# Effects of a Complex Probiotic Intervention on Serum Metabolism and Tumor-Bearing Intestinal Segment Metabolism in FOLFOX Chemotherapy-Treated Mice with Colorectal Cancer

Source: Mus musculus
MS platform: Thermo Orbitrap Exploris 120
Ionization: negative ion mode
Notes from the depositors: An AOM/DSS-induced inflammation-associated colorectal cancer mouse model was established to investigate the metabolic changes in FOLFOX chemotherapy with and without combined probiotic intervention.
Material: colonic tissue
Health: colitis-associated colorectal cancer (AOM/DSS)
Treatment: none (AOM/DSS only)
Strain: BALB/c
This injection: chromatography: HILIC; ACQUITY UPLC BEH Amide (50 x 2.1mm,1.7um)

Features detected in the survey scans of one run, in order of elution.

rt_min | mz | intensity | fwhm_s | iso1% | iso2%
3.68 | 195.050 | 1.3e6 | 4 | 8 | -
3.68 | 298.113 | 9.6e5 | 4 | 13 | -
3.68 | 113.035 | 6.7e5 | 4 | - | -
3.68 | 200.032 | 5.3e5 | 4 | - | -
3.68 | 173.092 | 5.0e5 | 3 | - | -
3.68 | 225.061 | 5.0e5 | 3 | - | -
3.68 | 496.095 | 2.8e5 | 3 | - | -
3.68 | 562.124 | 2.8e5 | 3 | - | -
3.68 | 159.029 | 2.4e5 | 6 | - | -
3.68 | 484.166 | 2.4e5 | 3 | - | -
3.68 | 72.993 | 2.3e5 | 4 | - | -
3.68 | 218.139 | 2.2e5 | 3 | - | -
3.68 | 258.145 | 2.1e5 | 3 | - | -
3.68 | 135.029 | 2.0e5 | 8 | - | -
3.68 | 276.138 | 2.0e5 | 3 | - | -
3.68 | 232.045 | 1.8e5 | 4 | - | -
3.68 | 470.149 | 1.8e5 | 5 | - | -
3.69 | 253.008 | 1.9e6 | 3 | - | -
3.69 | 655.220 | 1.8e6 | 3 | 27 | -
3.69 | 318.075 | 1.7e6 | 3 | - | -
3.69 | 428.107 | 1.6e6 | 3 | - | -
3.69 | 171.006 | 1.5e6 | 3 | - | -
3.69 | 154.062 | 1.3e6 | 4 | 6 | -
3.69 | 402.163 | 6.9e5 | 3 | - | -
3.69 | 414.092 | 5.2e5 | 3 | - | -
3.69 | 318.094 | 4.5e5 | 3 | - | -
3.69 | 388.147 | 4.1e5 | 3 | - | -
3.69 | 537.215 | 4.0e5 | 5 | 24 | -
3.69 | 576.192 | 3.8e5 | 3 | - | -
3.69 | 197.021 | 3.3e5 | 3 | - | -
3.69 | 361.136 | 3.1e5 | 3 | - | -
3.69 | 279.024 | 2.2e5 | 3 | - | -
3.70 | 319.090 | 1.5e6 | 3 | - | -
3.70 | 187.108 | 1.1e6 | 3 | - | -
3.70 | 253.049 | 7.9e5 | 4 | - | -
3.70 | 595.199 | 7.6e5 | 3 | - | -
3.70 | 657.198 | 6.6e5 | 3 | 47 | -
3.70 | 513.195 | 3.7e5 | 3 | - | -
3.70 | 400.097 | 3.5e5 | 3 | - | -
3.70 | 338.097 | 3.4e5 | 3 | - | -
3.70 | 420.100 | 3.2e5 | 3 | - | -
3.70 | 274.990 | 2.0e5 | 3 | - | -
3.70 | 597.179 | 2.0e5 | 3 | - | -
3.70 | 354.071 | 1.9e5 | 3 | - | -
3.70 | 559.201 | 1.9e5 | 3 | - | -
3.70 | 360.150 | 1.8e5 | 3 | - | -
3.70 | 458.126 | 1.7e5 | 3 | - | -
3.71 | 431.189 | 8.5e5 | 3 | - | -
3.71 | 302.100 | 8.5e5 | 3 | - | -
3.71 | 131.082 | 7.8e5 | 3 | - | -
3.71 | 114.019 | 5.8e5 | 5 | - | -
3.71 | 431.142 | 4.9e5 | 2 | - | -
3.71 | 180.054 | 4.4e5 | 3 | - | -
3.71 | 210.053 | 2.9e5 | 3 | - | -
3.71 | 211.996 | 2.7e5 | 3 | - | -
3.71 | 228.063 | 2.6e5 | 3 | - | -
3.71 | 317.001 | 2.2e5 | 3 | - | -
3.71 | 275.031 | 1.7e5 | 3 | - | -
3.72 | 425.129 | 1.2e6 | 2 | - | -
3.72 | 296.050 | 7.8e5 | 4 | - | -
3.72 | 130.050 | 7.5e5 | 3 | - | -
3.72 | 85.029 | 3.8e5 | 3 | - | -
3.72 | 259.017 | 3.7e5 | 3 | - | -
3.72 | 275.098 | 3.4e5 | 4 | - | -
3.72 | 156.030 | 2.8e5 | 3 | - | -
3.72 | 237.083 | 2.1e5 | 3 | - | -
3.73 | 471.149 | 1.7e6 | 3 | - | -
3.73 | 217.046 | 1.5e6 | 2 | - | -
3.73 | 324.092 | 1.5e6 | 4 | 13 | -
3.73 | 231.061 | 1.1e6 | 3 | - | -
3.73 | 409.161 | 8.2e5 | 2 | - | -
3.73 | 640.184 | 7.6e5 | 2 | - | -
3.73 | 572.182 | 6.1e5 | 3 | - | -
3.73 | 177.040 | 5.9e5 | 7 | - | -
3.73 | 275.087 | 5.9e5 | 3 | - | -
3.73 | 239.033 | 3.9e5 | 3 | - | -
3.73 | 594.164 | 3.5e5 | 2 | - | -
3.73 | 578.195 | 3.5e5 | 3 | - | -
3.73 | 257.077 | 3.2e5 | 3 | - | -
3.73 | 380.058 | 2.4e5 | 3 | - | -
3.73 | 457.134 | 1.7e5 | 2 | - | -
3.74 | 151.056 | 2.1e6 | 3 | - | -
3.74 | 562.090 | 2.0e6 | 3 | - | -
3.74 | 134.049 | 1.6e6 | 3 | - | -
3.74 | 405.064 | 1.6e6 | 3 | 17 | -
3.74 | 620.119 | 1.3e6 | 3 | - | -
3.74 | 107.066 | 1.2e6 | 3 | - | -
3.74 | 399.056 | 1.1e6 | 3 | 15 | -
3.74 | 552.117 | 1.1e6 | 3 | - | -
3.74 | 361.100 | 9.6e5 | 3 | - | -
3.74 | 558.131 | 8.4e5 | 3 | - | -
3.74 | 305.044 | 7.3e5 | 5 | - | -
3.74 | 230.066 | 6.2e5 | 5 | - | -
3.74 | 293.098 | 6.0e5 | 3 | - | -
3.74 | 299.025 | 6.0e5 | 4 | 14 | 13
3.74 | 135.980 | 5.9e5 | 3 | - | -
3.74 | 147.042 | 5.9e5 | 3 | - | -
3.74 | 411.078 | 5.6e5 | 3 | - | -
3.74 | 245.970 | 4.3e5 | 3 | - | -
3.74 | 336.049 | 3.5e5 | 3 | - | -
3.74 | 181.985 | 3.4e5 | 3 | - | -
3.74 | 404.088 | 3.2e5 | 3 | - | -
3.74 | 165.040 | 3.0e5 | 3 | - | -
3.74 | 78.959 | 2.8e5 | 4 | - | -
3.74 | 183.970 | 2.8e5 | 3 | - | -
3.74 | 439.107 | 2.7e5 | 3 | - | -
3.74 | 320.090 | 2.6e5 | 4 | - | -
3.74 | 273.071 | 2.4e5 | 3 | - | -
3.74 | 529.186 | 2.2e5 | 3 | - | -
3.74 | 152.995 | 2.1e5 | 6 | - | -
3.74 | 320.054 | 2.1e5 | 3 | - | -
3.76 | 343.075 | 2.1e6 | 4 | 5 | -
3.76 | 191.019 | 1.7e6 | 7 | 7 | -
3.76 | 331.054 | 1.5e6 | 3 | 10 | 7
3.76 | 327.107 | 1.2e6 | 3 | - | -
3.76 | 574.100 | 1.1e6 | 3 | - | -
3.76 | 353.036 | 8.9e5 | 4 | - | -
3.76 | 488.160 | 6.8e5 | 4 | - | -
3.76 | 506.098 | 6.2e5 | 3 | - | -
3.76 | 243.061 | 6.1e5 | 3 | - | -
3.76 | 580.113 | 5.8e5 | 3 | - | -
3.76 | 512.111 | 5.6e5 | 3 | - | -
3.76 | 288.119 | 5.5e5 | 3 | - | -
3.76 | 568.091 | 5.4e5 | 3 | - | -
3.76 | 528.081 | 4.8e5 | 3 | - | -
3.76 | 299.112 | 4.2e5 | 3 | - | -
3.76 | 590.073 | 4.1e5 | 3 | - | -
3.76 | 560.181 | 4.1e5 | 3 | - | -
3.76 | 556.162 | 3.8e5 | 3 | - | -
3.76 | 349.089 | 3.7e5 | 4 | - | -
3.76 | 596.083 | 3.6e5 | 3 | - | -
3.76 | 484.115 | 3.6e5 | 3 | - | -
3.76 | 421.038 | 3.4e5 | 3 | - | -
3.76 | 490.129 | 3.4e5 | 3 | - | -
3.76 | 250.057 | 3.4e5 | 3 | - | -
3.76 | 784.147 | 3.3e5 | 3 | - | -
3.76 | 522.071 | 3.2e5 | 3 | - | -
3.76 | 209.029 | 2.7e5 | 4 | - | -
3.76 | 468.060 | 2.6e5 | 3 | - | -
3.76 | 494.174 | 2.6e5 | 3 | - | -
3.76 | 166.014 | 2.5e5 | 7 | - | -
3.76 | 496.141 | 1.9e5 | 3 | - | -
3.77 | 168.027 | 2.1e6 | 5 | 6 | -
3.77 | 231.022 | 1.7e6 | 5 | 7 | -
3.77 | 160.024 | 1.4e6 | 4 | - | -
3.77 | 359.045 | 9.9e5 | 4 | - | -
3.77 | 136.964 | 7.1e5 | 7 | - | -
3.77 | 228.048 | 7.1e5 | 5 | - | -
3.77 | 365.057 | 6.8e5 | 4 | - | -
3.77 | 237.036 | 5.8e5 | 4 | - | -
3.77 | 305.134 | 5.3e5 | 4 | - | -
3.77 | 266.004 | 4.7e5 | 5 | - | -
3.77 | 375.017 | 4.2e5 | 4 | - | -
3.77 | 534.093 | 4.0e5 | 3 | - | -
3.77 | 234.062 | 3.4e5 | 5 | - | -
3.77 | 253.004 | 3.2e5 | 3 | - | -
3.77 | 381.031 | 2.6e5 | 4 | - | -
3.77 | 544.053 | 2.3e5 | 3 | - | -
3.77 | 550.065 | 2.2e5 | 3 | - | -
3.77 | 422.040 | 2.2e5 | 3 | - | -
3.77 | 367.054 | 2.0e5 | 4 | - | -
3.77 | 184.001 | 1.8e5 | 5 | - | -
3.77 | 697.115 | 1.7e5 | 3 | - | -
3.78 | 241.011 | 2.2e6 | 3 | - | -
3.78 | 250.030 | 7.7e5 | 3 | - | -
3.78 | 410.045 | 4.3e5 | 2 | - | -
3.78 | 404.103 | 3.3e5 | 3 | - | -
3.78 | 256.044 | 2.9e5 | 3 | - | -
3.78 | 323.079 | 1.9e5 | 3 | - | -
3.79 | 247.093 | 1.4e6 | 3 | 9 | -
3.79 | 307.078 | 1.2e6 | 4 | - | -
3.79 | 323.045 | 1.2e6 | 3 | - | -
3.79 | 369.066 | 8.6e5 | 3 | - | -
3.79 | 331.042 | 6.6e5 | 4 | - | -
3.79 | 345.027 | 5.1e5 | 3 | - | -
3.79 | 329.060 | 4.0e5 | 3 | - | -
3.79 | 339.020 | 3.8e5 | 3 | - | -
3.79 | 474.144 | 3.4e5 | 3 | - | -
3.79 | 546.165 | 2.6e5 | 2 | - | -
3.79 | 361.002 | 2.6e5 | 3 | - | -
3.79 | 462.097 | 2.5e5 | 3 | - | -
3.79 | 259.056 | 2.2e5 | 4 | - | -
3.79 | 633.086 | 2.0e5 | 3 | - | -
3.80 | 442.068 | 1.5e6 | 3 | 12 | -
3.80 | 303.022 | 1.4e6 | 4 | 10 | -
3.80 | 321.062 | 1.3e6 | 3 | 13 | -
3.80 | 456.083 | 6.1e5 | 3 | - | -
3.80 | 458.042 | 5.3e5 | 3 | - | -
3.80 | 464.051 | 4.7e5 | 3 | - | -
3.80 | 478.066 | 4.6e5 | 3 | - | -
3.80 | 372.026 | 3.4e5 | 5 | - | -
3.80 | 320.066 | 3.4e5 | 3 | - | -
3.80 | 265.067 | 2.7e5 | 3 | - | -
3.80 | 494.039 | 2.6e5 | 3 | - | -
3.80 | 619.069 | 2.6e5 | 3 | - | -
3.80 | 472.058 | 2.6e5 | 3 | - | -
3.80 | 635.042 | 2.5e5 | 3 | - | -
3.80 | 500.049 | 2.3e5 | 3 | - | -
3.80 | 389.131 | 2.2e5 | 5 | - | -
3.80 | 72.993 | 2.0e5 | 7 | - | -
3.81 | 275.020 | 1.6e6 | 3 | 8 | -
3.81 | 309.030 | 1.5e6 | 5 | 10 | -
3.81 | 314.964 | 1.2e6 | 5 | 15 | 5
3.81 | 235.991 | 1.2e6 | 5 | - | -
3.81 | 288.032 | 9.5e5 | 5 | 15 | -
3.81 | 203.030 | 8.0e5 | 3 | - | -
3.81 | 331.012 | 7.7e5 | 5 | - | -
3.81 | 458.150 | 7.5e5 | 3 | 19 | -
3.81 | 71.014 | 7.5e5 | 5 | - | -
3.81 | 214.033 | 7.5e5 | 7 | - | -
3.81 | 308.991 | 6.9e5 | 4 | - | -
3.81 | 154.012 | 6.4e5 | 9 | - | -
3.81 | 327.000 | 5.9e5 | 5 | 13 | -
3.81 | 325.113 | 5.4e5 | 3 | - | -
3.81 | 467.119 | 5.4e5 | 3 | - | -
3.81 | 508.014 | 5.2e5 | 3 | - | -
3.81 | 325.005 | 4.7e5 | 5 | - | -
3.81 | 388.108 | 4.2e5 | 4 | - | -
3.81 | 346.986 | 3.8e5 | 6 | - | -
3.81 | 274.024 | 3.8e5 | 3 | - | -
3.81 | 313.968 | 3.4e5 | 4 | - | -
3.81 | 480.025 | 2.8e5 | 4 | - | -
3.81 | 246.042 | 2.6e5 | 4 | - | -
3.81 | 320.986 | 2.5e5 | 5 | - | -
3.81 | 270.001 | 2.3e5 | 4 | - | -
3.81 | 486.032 | 2.2e5 | 3 | - | -
3.81 | 237.987 | 2.0e5 | 5 | - | -
3.81 | 476.070 | 1.8e5 | 3 | - | -
3.81 | 245.077 | 1.8e5 | 5 | - | -
3.81 | 326.004 | 1.8e5 | 5 | - | -
3.82 | 196.985 | 1.7e6 | 3 | - | -
3.82 | 354.992 | 1.5e6 | 3 | 21 | 68
3.82 | 214.995 | 4.1e5 | 3 | - | -
3.82 | 374.977 | 4.1e5 | 3 | - | -
3.82 | 279.034 | 4.1e5 | 6 | - | -
3.82 | 565.090 | 4.0e5 | 3 | 32 | -
3.82 | 403.193 | 3.2e5 | 3 | - | -
3.82 | 302.044 | 3.2e5 | 3 | - | -
3.82 | 537.118 | 2.8e5 | 2 | - | -
3.82 | 510.012 | 2.6e5 | 3 | - | -
3.82 | 376.974 | 2.3e5 | 3 | - | -
3.82 | 214.020 | 2.1e5 | 9 | - | -
3.82 | 300.048 | 1.9e5 | 6 | - | -
3.83 | 428.056 | 5.7e5 | 5 | - | -
3.83 | 247.970 | 3.3e5 | 7 | - | -
3.83 | 358.013 | 1.7e5 | 3 | - | -
3.84 | 217.007 | 1.7e6 | 8 | 6 | -
3.84 | 236.014 | 1.4e6 | 8 | 8 | -
3.84 | 318.017 | 4.4e5 | 7 | - | -
3.84 | 160.061 | 3.7e5 | 3 | - | -
3.84 | 238.989 | 2.7e5 | 8 | - | -
3.84 | 190.035 | 1.8e5 | 3 | - | -
3.85 | 251.988 | 6.9e5 | 9 | 7 | 7
3.85 | 333.991 | 2.6e5 | 7 | - | -
3.87 | 226.048 | 3.2e5 | 3 | - | -
3.87 | 300.084 | 3.2e5 | 3 | - | -
3.87 | 359.167 | 2.9e5 | 3 | - | -
3.87 | 373.100 | 2.2e5 | 3 | - | -
3.88 | 346.054 | 7.8e5 | 5 | 13 | -
3.88 | 328.057 | 4.7e5 | 9 | - | -
3.88 | 217.991 | 4.2e5 | 8 | - | -
3.88 | 386.032 | 3.7e5 | 3 | - | -
3.88 | 264.108 | 3.4e5 | 3 | - | -
3.88 | 244.007 | 2.6e5 | 5 | - | -
3.89 | 236.004 | 3.0e5 | 8 | - | -
3.90 | 534.095 | 9.3e5 | 3 | - | -
3.90 | 146.965 | 9.2e5 | 7 | - | -
3.90 | 198.017 | 6.8e5 | 3 | - | -
3.90 | 143.991 | 2.1e5 | 8 | - | -
3.90 | 240.870 | 2.0e5 | 5 | - | -
3.91 | 308.055 | 8.2e5 | 3 | - | -
3.91 | 243.098 | 5.4e5 | 3 | - | -
3.91 | 247.093 | 2.4e5 | 3 | - | -
3.91 | 232.045 | 1.9e5 | 8 | - | -
3.92 | 203.067 | 1.5e6 | 5 | 9 | -
3.92 | 274.103 | 1.5e6 | 3 | 10 | -
3.92 | 201.025 | 9.1e5 | 14 | - | -
3.92 | 280.019 | 7.6e5 | 3 | - | -
3.92 | 272.088 | 3.8e5 | 5 | - | -
3.92 | 171.006 | 3.0e5 | 5 | - | -
3.92 | 255.059 | 2.2e5 | 3 | - | -
3.92 | 295.993 | 2.1e5 | 3 | - | -
3.92 | 413.057 | 2.0e5 | 3 | - | -
3.93 | 219.061 | 1.6e6 | 3 | - | -
3.93 | 226.995 | 1.1e6 | 5 | 5 | -
3.93 | 202.035 | 8.3e5 | 3 | - | -
3.93 | 323.027 | 3.8e5 | 4 | - | -
3.93 | 283.104 | 2.6e5 | 5 | - | -
3.93 | 425.071 | 1.9e5 | 3 | - | -
3.95 | 353.076 | 2.0e6 | 3 | 11 | -
3.95 | 399.045 | 1.9e6 | 3 | - | -
3.95 | 254.014 | 1.5e6 | 8 | 7 | 6
3.95 | 307.114 | 1.1e6 | 3 | 12 | -
3.95 | 260.088 | 1.1e6 | 4 | 10 | -
3.95 | 343.068 | 7.8e5 | 4 | 12 | -
3.95 | 320.055 | 5.3e5 | 3 | - | -
3.95 | 421.027 | 4.4e5 | 3 | - | -
3.95 | 560.139 | 3.6e5 | 3 | - | -
3.95 | 375.058 | 3.2e5 | 3 | - | -
3.95 | 96.969 | 3.2e5 | 14 | - | -
3.95 | 359.041 | 2.1e5 | 3 | - | -
3.95 | 452.042 | 1.7e5 | 3 | - | -
3.96 | 257.006 | 9.5e5 | 5 | 8 | -
3.96 | 558.063 | 7.2e5 | 3 | - | -
3.96 | 210.972 | 5.3e5 | 7 | - | -
3.96 | 235.953 | 3.7e5 | 6 | - | -
3.96 | 244.141 | 3.6e5 | 3 | - | -
3.96 | 304.114 | 1.9e5 | 4 | - | -
3.97 | 288.949 | 5.5e5 | 6 | - | -
3.98 | 354.973 | 1.1e6 | 2 | - | -
3.98 | 419.053 | 7.0e5 | 3 | - | -
3.98 | 324.962 | 5.6e5 | 2 | - | -
3.98 | 270.938 | 5.1e5 | 3 | - | -
3.98 | 130.014 | 2.3e5 | 3 | - | -
3.99 | 635.061 | 2.4e5 | 4 | - | -
3.99 | 537.094 | 2.2e5 | 4 | - | -
4.00 | 97.959 | 1.5e6 | 4 | - | -
4.00 | 236.883 | 1.2e6 | 4 | - | -
4.00 | 254.893 | 9.2e5 | 4 | - | -
4.00 | 79.957 | 6.2e5 | 3 | - | -
4.00 | 412.843 | 4.6e5 | 4 | - | -
4.00 | 198.918 | 4.6e5 | 4 | - | -
4.00 | 275.021 | 4.5e5 | 6 | - | -
4.00 | 156.926 | 4.3e5 | 4 | - | -
4.00 | 294.889 | 3.3e5 | 4 | - | -
4.00 | 175.936 | 3.1e5 | 5 | - | -
4.00 | 198.927 | 2.9e5 | 4 | - | -
4.00 | 276.875 | 1.9e5 | 4 | - | -
4.00 | 1116.222 | 1.8e5 | 4 | - | -
4.00 | 197.921 | 1.8e5 | 4 | - | -
4.00 | 178.912 | 1.8e5 | 4 | - | -
4.02 | 314.876 | 2.0e6 | 4 | - | -
4.02 | 259.838 | 8.7e5 | 4 | - | -
4.02 | 314.863 | 8.4e5 | 4 | 11 | 28
4.02 | 563.121 | 8.0e5 | 3 | 23 | -
4.02 | 661.088 | 7.4e5 | 3 | - | -
4.02 | 110.985 | 6.1e5 | 4 | - | -
4.02 | 330.850 | 5.6e5 | 4 | - | -
4.02 | 330.840 | 4.4e5 | 4 | - | -
4.02 | 759.056 | 3.4e5 | 3 | - | -
4.02 | 179.882 | 2.4e5 | 4 | - | -
4.02 | 220.938 | 2.2e5 | 4 | - | -
4.02 | 428.817 | 2.1e5 | 4 | - | -
4.03 | 232.882 | 1.8e6 | 5 | - | -
4.03 | 352.831 | 1.3e6 | 3 | - | -
4.03 | 218.904 | 7.3e5 | 4 | - | -
4.03 | 434.826 | 6.8e5 | 3 | - | -
4.03 | 450.800 | 6.6e5 | 4 | - | -
4.03 | 338.852 | 3.6e5 | 3 | - | -
4.03 | 316.871 | 2.9e5 | 4 | - | -
4.03 | 354.827 | 2.6e5 | 4 | - | -
4.03 | 234.879 | 2.2e5 | 4 | - | -
4.04 | 456.806 | 9.8e5 | 3 | - | -
4.04 | 606.072 | 9.7e5 | 3 | 20 | -
4.04 | 196.885 | 5.7e5 | 4 | - | -
4.04 | 288.986 | 4.9e5 | 3 | - | -
4.04 | 488.754 | 2.7e5 | 2 | - | -
4.04 | 178.962 | 2.7e5 | 3 | - | -
4.04 | 118.942 | 2.5e5 | 3 | - | -
4.05 | 251.958 | 9.1e5 | 2 | - | -
4.05 | 208.952 | 4.7e5 | 3 | - | -
4.05 | 324.962 | 4.3e5 | 3 | - | -
4.05 | 404.044 | 3.9e5 | 6 | - | -
4.05 | 200.944 | 3.5e5 | 4 | - | -
4.05 | 274.103 | 3.4e5 | 4 | - | -
4.05 | 238.890 | 3.2e5 | 3 | - | -
4.05 | 372.070 | 2.8e5 | 3 | - | -
4.05 | 288.887 | 2.3e5 | 3 | - | -
4.05 | 336.035 | 2.1e5 | 3 | - | -
4.05 | 253.914 | 2.0e5 | 3 | - | -
4.05 | 352.044 | 1.8e5 | 3 | - | -
4.05 | 368.037 | 1.7e5 | 2 | - | -
4.06 | 444.021 | 1.4e6 | 3 | 11 | -
4.06 | 337.033 | 8.0e5 | 3 | - | -
4.06 | 153.990 | 7.8e5 | 4 | - | -
4.06 | 266.957 | 5.6e5 | 3 | - | -
4.06 | 226.995 | 5.0e5 | 5 | - | -
4.06 | 424.047 | 4.6e5 | 3 | - | -
4.06 | 257.006 | 4.1e5 | 13 | - | -
4.06 | 330.969 | 4.1e5 | 3 | - | -
4.06 | 210.910 | 4.0e5 | 4 | - | -
4.06 | 196.894 | 3.5e5 | 4 | - | -
4.06 | 466.003 | 3.4e5 | 4 | - | -
4.06 | 384.983 | 3.4e5 | 4 | - | -
4.06 | 312.854 | 1.9e5 | 5 | - | -
4.06 | 282.945 | 1.8e5 | 3 | - | -
4.06 | 188.962 | 1.8e5 | 6 | - | -
4.06 | 181.937 | 1.8e5 | 3 | - | -
4.06 | 242.936 | 1.7e5 | 5 | - | -
4.07 | 78.959 | 2.1e6 | 7 | - | -
4.07 | 111.008 | 2.0e6 | 4 | 5 | -
4.07 | 431.024 | 1.8e6 | 3 | - | -
4.07 | 415.061 | 8.1e5 | 3 | - | -
4.07 | 453.006 | 5.5e5 | 3 | - | -
4.07 | 503.056 | 5.0e5 | 3 | - | -
4.07 | 130.022 | 4.6e5 | 4 | - | -
4.07 | 460.084 | 2.9e5 | 3 | - | -
4.07 | 458.047 | 2.5e5 | 4 | - | -
4.07 | 192.987 | 1.8e5 | 6 | - | -
4.07 | 314.964 | 1.7e5 | 16 | - | -
